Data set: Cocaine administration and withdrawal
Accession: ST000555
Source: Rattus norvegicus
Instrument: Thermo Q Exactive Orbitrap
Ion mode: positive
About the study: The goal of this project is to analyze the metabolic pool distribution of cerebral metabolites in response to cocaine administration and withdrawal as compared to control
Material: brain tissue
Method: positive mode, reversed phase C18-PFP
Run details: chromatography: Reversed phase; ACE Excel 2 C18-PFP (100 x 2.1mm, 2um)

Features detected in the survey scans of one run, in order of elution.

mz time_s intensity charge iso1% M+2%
859.8 186 3.6e4 - - -
858.8 186 3.5e4 - - -
801.3 186 3.3e4 - - -
831.1 186 3.1e4 - - -
536.1 186 2.9e4 - - -
728.4 186 2.8e4 - - -
812.8 187 1.3e5 - - -
775.2 187 8.4e4 - - -
620.2 187 7.4e4 1 57 -
777.2 187 6.6e4 - - -
815.5 187 5.4e4 - - -
537.0 187 4.6e4 - - -
877.3 187 4.5e4 - - -
644.7 187 4.3e4 - - -
860.2 187 3.4e4 - - -
653.5 187 3.1e4 - - -
643.4 187 3.1e4 - - -
711.5 187 8.2e4 1 41 -
613.9 187 6.7e4 1 37 -
773.6 187 6.3e4 - - -
817.1 187 5.3e4 - - -
772.6 187 5.0e4 - - -
819.0 187 4.5e4 - - -
834.0 187 4.4e4 - - -
172.2 187 4.4e4 - - -
850.3 187 4.1e4 - - -
766.0 187 3.8e4 - - -
706.9 187 3.7e4 - - -
645.9 187 3.3e4 - - -
806.4 187 3.1e4 - - -
954.4 187 2.9e4 - - -
984.1 187 2.8e4 - - -
829.2 188 7.4e4 - - -
745.8 188 5.7e4 - - -
822.1 188 4.6e4 - - -
734.2 188 3.5e4 - - -
807.1 188 3.5e4 - - -
94.8 188 3.2e4 - - -
747.7 188 3.0e4 - - -
378.1 188 8.7e4 1 28 -
567.7 188 7.3e4 - - -
828.4 188 7.1e4 - - -
827.3 188 6.0e4 - - -
628.8 188 4.9e4 - - -
658.3 188 4.6e4 - - -
731.6 188 4.4e4 - - -
803.5 188 4.3e4 - - -
640.3 188 3.9e4 - - -
660.0 188 3.8e4 - - -
826.0 188 3.7e4 - - -
838.6 188 3.6e4 - - -
920.7 188 3.5e4 - - -
879.5 188 3.4e4 - - -
704.2 188 3.3e4 - - -
888.5 188 3.1e4 - - -
717.0 188 2.8e4 - - -
283.9 188 1.3e5 - - -
810.3 188 1.2e5 - - -
855.2 188 1.2e5 - - -
659.6 188 1.1e5 1 42 -
171.0 188 1.1e5 - - -
796.1 188 9.7e4 - - -
156.1 188 9.5e4 - - -
663.2 188 9.2e4 - - -
785.8 188 8.5e4 - - -
727.1 188 8.4e4 - - -
993.2 188 6.9e4 1 45 -
853.8 188 6.6e4 - - -
652.2 188 6.4e4 - - -
861.2 188 6.2e4 1 53 -
841.3 188 6.2e4 - - -
779.8 188 6.2e4 - - -
726.3 188 6.1e4 - - -
852.6 188 5.9e4 - - -
404.9 188 5.4e4 - - -
273.2 188 5.3e4 - - -
891.3 188 5.2e4 - - -
822.5 188 5.1e4 - - -
846.0 188 5.1e4 - - -
805.4 188 5.1e4 - - -
815.0 188 4.9e4 - - -
839.4 188 4.4e4 - - -
688.4 188 4.0e4 - - -
380.2 188 3.9e4 - - -
618.8 188 3.7e4 - - -
693.8 188 3.7e4 - - -
876.3 188 3.6e4 - - -
734.8 188 3.5e4 - - -
792.2 188 3.5e4 - - -
968.5 188 3.3e4 1 64 -
864.4 188 3.1e4 1 78 -
832.8 188 3.1e4 - - -
848.6 188 2.9e4 - - -
857.0 188 2.9e4 - - -
795.5 189 1.2e5 1 53 -
138.2 189 9.9e4 - - -
768.9 189 8.1e4 - - -
850.9 189 7.5e4 1 48 -
565.3 189 7.2e4 - - -
691.9 189 6.7e4 - - -
890.0 189 6.3e4 - - -
823.1 189 6.2e4 - - -
684.0 189 6.1e4 1 60 -
702.3 189 5.7e4 1 58 -
760.0 189 5.6e4 - - -
450.7 189 5.5e4 - - -
348.2 189 5.4e4 1 35 -
283.3 189 5.2e4 - - -
692.8 189 5.1e4 - - -
155.1 189 4.8e4 - - -
570.5 189 4.8e4 - - -
285.0 189 4.4e4 - - -
992.8 189 4.3e4 - - -
831.5 189 3.4e4 - - -
843.0 189 3.4e4 - - -
482.9 189 3.2e4 - - -
927.4 189 3.2e4 - - -
889.1 189 3.1e4 - - -
905.9 189 3.0e4 - - -
678.2 189 2.9e4 - - -
771.3 189 6.5e4 1 56 -
608.2 189 4.7e4 - - -
566.8 189 4.6e4 - - -
674.7 189 3.8e4 1 55 -
853.3 189 3.7e4 - - -
618.2 189 3.3e4 - - -
747.2 189 3.3e4 - - -
637.5 189 2.8e4 - - -
708.1 190 8.2e4 1 41 -
694.9 190 7.7e4 1 54 -
293.2 190 6.7e4 1 26 -
716.7 190 5.2e4 - - -
568.9 190 5.0e4 - - -
564.7 190 4.0e4 - - -
188.0 190 3.6e4 - - -
304.1 190 3.6e4 - - -
346.3 190 3.6e4 - - -
843.5 190 3.5e4 - - -
908.8 190 3.4e4 1 70 -
506.3 190 3.2e4 1 41 -
793.3 190 3.2e4 - - -
716.1 190 1.3e5 - - -
894.9 190 1.2e5 - - -
597.1 190 9.0e4 - - -
748.3 190 7.0e4 - - -
717.5 190 5.0e4 - - -
779.5 190 5.0e4 - - -
213.9 190 3.7e4 - - -
896.2 190 3.2e4 - - -
561.6 191 4.1e4 1 40 -
754.7 191 4.0e4 - - -
584.7 191 3.5e4 - - -
943.3 191 2.8e4 - - -
959.7 191 1.0e5 1 42 -
769.4 191 1.0e5 - - -
736.7 191 6.7e4 - - -
228.1 191 5.1e4 - - -
594.4 191 4.4e4 - - -
307.3 191 4.1e4 - - -
442.2 191 3.5e4 - - -
216.2 191 3.1e4 - - -
595.3 191 3.0e4 - - -
737.1 191 5.4e4 - - -
981.5 191 4.8e4 1 73 -
603.0 191 3.8e4 - - -
733.1 191 3.4e4 - - -
661.4 192 5.5e4 - - -
359.2 192 4.7e4 - - -
959.2 192 4.2e4 - - -
880.0 192 3.1e4 - - -
753.7 192 6.9e4 - - -
503.3 192 4.3e4 - - -
525.5 192 4.0e4 - - -
826.9 192 3.7e4 - - -
839.7 192 2.9e4 - - -
901.4 193 8.2e4 - - -
791.9 193 4.6e4 - - -
912.8 193 3.0e4 - - -
587.9 193 1.3e5 - - -
874.1 193 3.3e4 1 72 -
712.8 193 3.2e4 - - -
883.5 193 3.2e4 - - -
760.7 193 3.2e4 - - -
583.3 194 1.3e5 - - -
785.4 194 9.7e4 1 55 -
815.9 194 7.5e4 - - -
698.3 194 7.0e4 - - -
770.9 194 5.6e4 - - -
378.0 194 4.8e4 - - -
809.0 194 4.7e4 - - -
621.3 194 4.4e4 1 47 -
361.2 194 3.7e4 - - -
176.1 194 3.4e4 - - -
718.4 194 5.8e4 - - -
362.2 194 4.4e4 1 36 -
705.6 194 4.0e4 - - -
616.7 194 4.0e4 - - -
232.1 194 3.8e4 - - -
313.1 194 3.8e4 - - -
647.9 194 3.6e4 - - -
